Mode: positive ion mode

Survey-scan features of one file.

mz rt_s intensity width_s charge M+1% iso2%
565.346 242 2.8e4 2 1 57 -
564.157 242 2.6e4 2 - - -
568.361 242 2.3e4 2 - - -
565.549 242 2.1e4 2 1 53 -
700.685 242 1.7e4 2 2 106 -
564.758 242 1.6e4 2 - - -
578.159 242 1.6e4 1 - - -
581.150 242 1.4e4 2 - - -
569.352 242 1.3e4 2 - - -
572.147 242 1.2e4 2 - - -
701.437 242 1.2e4 2 - - -
557.543 242 1.1e4 2 - - -
554.141 242 9.1e3 2 - - -
573.730 242 7.7e3 2 - - -
561.926 242 7.7e3 2 - - -
576.969 242 6.2e4 2 - - -
578.554 242 5.5e4 3 - - -
573.163 242 4.9e4 2 - - -
950.240 242 4.6e4 2 3 136 -
577.959 242 4.5e4 2 1 40 -
578.353 242 4.4e4 3 - - -
573.362 242 4.1e4 2 - - -
578.754 242 4.1e4 3 - - -
717.941 242 4.0e4 2 2 67 -
718.684 242 3.4e4 2 - - -
572.961 242 3.3e4 2 - - -
711.943 242 2.8e4 3 2 46 -
574.152 242 2.8e4 2 - - -
577.164 242 2.5e4 2 - - -
574.353 242 2.2e4 2 - - -
573.951 242 1.9e4 2 1 51 -
711.692 242 1.9e4 2 2 124 -
573.562 242 1.8e4 2 - - -
598.958 242 1.6e4 1 - - -
721.427 242 1.4e4 2 - - -
951.898 242 1.3e4 2 3 129 -
562.944 242 1.3e4 2 - - -
692.423 242 9.9e3 2 - - -
139.987 242 9.3e3 69 - - -
570.529 242 9.2e3 2 - - -
574.553 242 9.1e3 1 - - -
703.429 242 8.7e3 1 - - -
937.214 242 8.6e3 2 3 142 -
563.145 242 8.6e3 2 - - -
719.916 242 8.3e3 1 - - -
955.897 242 8.1e3 1 3 113 -
719.670 242 7.8e3 1 - - -
710.167 242 7.4e3 1 - - -
581.968 242 5.9e4 2 - - -
587.160 242 5.7e4 2 - - -
964.918 242 5.2e4 2 3 149 -
728.947 242 4.5e4 2 - - -
582.168 242 4.3e4 2 - - -
581.766 242 4.1e4 2 - - -
722.949 242 3.7e4 3 - - -
582.957 242 3.4e4 2 1 58 -
585.970 242 3.2e4 3 - - -
729.440 242 3.1e4 2 - - -
583.159 242 2.9e4 2 1 60 -
582.755 242 2.6e4 2 1 42 -
582.368 242 2.4e4 2 - - -
598.759 242 2.4e4 2 - - -
722.697 242 2.1e4 2 2 138 -
586.963 242 2.0e4 2 - - -
598.559 242 2.0e4 2 - - -
966.567 242 1.8e4 2 3 122 -
575.153 242 1.8e4 2 - - -
571.750 242 1.8e4 2 - - -
589.757 242 1.7e4 2 - - -
571.950 242 1.5e4 2 - - -
732.444 242 1.3e4 2 - - -
970.572 242 1.2e4 2 - - -
583.357 242 1.1e4 2 - - -
588.542 242 1.1e4 2 - - -
732.932 242 9.5e3 2 2 98 -
587.560 243 5.2e4 2 - - -
729.692 243 3.8e4 2 - - -
733.956 243 3.6e4 2 - - -
591.561 243 3.5e4 1 1 34 -
591.965 243 3.1e4 2 - - -
595.768 243 2.9e4 2 - - -
607.565 243 2.6e4 1 - - -
733.705 243 2.3e4 2 2 122 -
607.764 243 1.8e4 1 - - -
983.224 243 1.6e4 2 - - -
575.354 243 1.6e4 2 - - -
732.178 243 1.5e4 2 2 102 -
580.754 243 1.5e4 2 - - -
730.185 243 1.5e4 2 - - -
600.145 243 1.4e4 2 - - -
591.370 243 1.4e4 1 - - -
985.244 243 1.3e4 1 - - -
714.435 243 1.1e4 2 - - -
968.548 243 1.1e4 1 - - -
580.954 243 1.1e4 1 - - -
725.427 243 7.3e3 3 - - -
590.973 243 5.8e4 2 - - -
594.778 243 4.7e4 2 - - -
590.572 243 4.4e4 2 - - -
591.760 243 4.3e4 2 - - -
740.448 243 3.7e4 2 2 78 -
591.172 243 2.7e4 2 - - -
607.368 243 2.2e4 3 - - -
597.147 243 2.0e4 2 - - -
596.947 243 1.9e4 2 - - -
580.555 243 1.8e4 2 - - -
589.560 243 1.7e4 2 - - -
597.347 243 1.7e4 2 - - -
743.187 243 1.6e4 2 2 84 -
983.562 243 1.1e4 1 - - -
741.931 243 1.1e4 1 - - -
746.454 243 9.9e3 1 - - -
987.606 243 9.7e3 1 - - -
994.266 243 6.2e4 2 3 140 -
599.379 243 5.7e4 1 - - -
603.584 243 5.2e4 2 - - -
600.570 243 4.5e4 2 - - -
751.701 243 4.2e4 2 - - -
744.963 243 4.1e4 2 - - -
600.769 243 3.7e4 2 - - -
599.980 243 3.6e4 2 - - -
609.171 243 3.3e4 2 - - -
604.577 243 3.2e4 2 - - -
598.368 243 3.2e4 2 - - -
616.370 243 2.7e4 2 - - -
616.171 243 2.6e4 3 - - -
592.966 243 2.4e4 2 - - -
589.361 243 2.1e4 2 - - -
744.708 243 2.0e4 2 2 138 -
506.317 243 2.0e4 2 - - -
997.896 243 1.9e4 2 - - -
600.971 243 1.8e4 1 - - -
606.151 243 1.7e4 2 - - -
745.462 243 1.7e4 2 - - -
507.144 243 1.7e4 2 - - -
995.919 243 1.6e4 1 3 147 -
752.204 243 1.6e4 2 - - -
741.200 243 1.5e4 2 - - -
998.236 243 1.4e4 1 - - -
503.475 243 1.3e4 1 - - -
734.456 243 1.3e4 2 - - -
606.352 243 1.1e4 2 - - -
746.199 243 1.1e4 1 - - -
498.809 243 1.0e4 1 - - -
498.976 243 8.9e3 1 - - -
612.386 243 6.3e4 2 - - -
761.967 243 6.0e4 2 2 55 -
608.180 243 5.2e4 2 - - -
609.370 243 5.0e4 3 1 52 -
762.706 243 4.5e4 3 - - -
613.377 243 4.3e4 2 - - -
614.176 243 4.0e4 2 - - -
513.656 243 3.8e4 3 - - -
609.573 243 3.7e4 2 - - -
608.783 243 3.6e4 2 - - -
755.968 243 3.4e4 2 - - -
601.570 243 3.3e4 2 - - -
592.765 243 3.0e4 2 - - -
625.175 243 3.0e4 2 - - -
756.219 243 2.8e4 2 - - -
598.166 243 2.6e4 3 - - -
514.483 243 2.4e4 2 - - -
510.814 243 2.2e4 1 - - -
625.375 243 2.2e4 2 - - -
763.202 243 2.0e4 1 - - -
765.449 243 2.0e4 2 - - -
616.756 243 2.0e4 1 - - -
754.187 243 1.8e4 2 2 84 -
754.443 243 1.8e4 2 - - -
609.773 243 1.7e4 2 - - -
503.311 243 1.6e4 3 - - -
617.758 243 1.6e4 2 - - -
756.469 243 1.4e4 1 - - -
506.482 243 1.4e4 1 - - -
752.939 243 1.3e4 2 - - -
265.166 243 1.2e4 2 - - -
752.689 243 9.9e3 1 - - -
772.972 244 6.3e4 2 2 59 -
616.987 244 6.0e4 2 - - -
622.185 244 4.2e4 2 - - -
617.977 244 4.0e4 2 - - -
617.590 244 4.0e4 2 - - -
618.379 244 4.0e4 2 - - -
520.168 244 3.4e4 2 3 65 -
513.485 244 2.9e4 2 3 84 -
633.979 244 2.8e4 1 - - -
601.773 244 2.7e4 2 - - -
624.977 244 2.7e4 3 - - -
767.228 244 2.7e4 2 - - -
521.326 244 2.4e4 2 - - -
607.170 244 2.3e4 2 - - -
776.710 244 2.1e4 2 - - -
514.314 244 2.1e4 2 3 102 -
517.327 244 1.9e4 2 3 83 -
520.000 244 1.8e4 2 3 145 -
511.645 244 1.8e4 2 - - -
765.192 244 1.7e4 2 2 100 -
618.581 244 1.7e4 2 - - -
766.719 244 1.6e4 2 - - -
512.663 244 1.4e4 1 3 134 -
